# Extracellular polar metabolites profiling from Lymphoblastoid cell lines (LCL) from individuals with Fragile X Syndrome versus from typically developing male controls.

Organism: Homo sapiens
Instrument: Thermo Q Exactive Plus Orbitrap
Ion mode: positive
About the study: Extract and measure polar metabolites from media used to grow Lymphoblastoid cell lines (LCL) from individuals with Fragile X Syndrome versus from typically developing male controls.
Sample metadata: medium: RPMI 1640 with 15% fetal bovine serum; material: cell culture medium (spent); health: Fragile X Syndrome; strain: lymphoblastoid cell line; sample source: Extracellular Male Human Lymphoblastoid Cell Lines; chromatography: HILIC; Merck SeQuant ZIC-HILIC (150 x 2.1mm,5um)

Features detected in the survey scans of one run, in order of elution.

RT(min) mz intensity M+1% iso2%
7.91 166.064 7.3e4 - -
7.91 94.045 5.4e4 - -
7.93 139.988 3.6e5 - -
7.93 407.075 2.5e5 - -
7.93 140.986 2.5e5 - -
7.93 140.068 2.0e5 - -
7.93 216.066 1.5e5 - -
7.93 602.188 1.4e5 - -
7.93 171.087 1.3e5 - -
7.93 166.046 1.2e5 - -
7.93 413.083 1.1e5 - -
7.93 185.165 8.4e4 - -
7.93 204.066 8.3e4 - -
7.93 143.019 7.7e4 - -
7.93 76.076 7.1e4 - -
7.95 335.094 1.8e5 - -
7.95 281.030 1.4e5 - -
7.95 291.118 1.4e5 - -
7.95 307.099 1.0e5 - -
7.95 263.017 9.5e4 - -
7.95 167.048 7.6e4 - -
7.98 96.056 1.6e5 - -
7.98 117.960 1.1e5 - -
7.98 156.042 9.3e4 - -
7.98 100.051 8.0e4 - -
8.00 270.038 1.8e5 - -
8.00 353.184 1.6e5 - -
8.00 82.014 1.1e5 - -
8.00 180.138 8.4e4 - -
8.00 236.087 8.3e4 - -
8.02 154.047 2.2e5 - -
8.02 299.053 2.2e5 - -
8.02 199.015 1.5e5 - -
8.02 343.054 1.4e5 - -
8.02 469.078 1.2e5 - -
8.02 284.079 8.8e4 - -
8.02 386.145 8.3e4 - -
8.05 468.140 2.9e5 - -
8.05 298.061 1.8e5 - -
8.05 176.029 1.6e5 - -
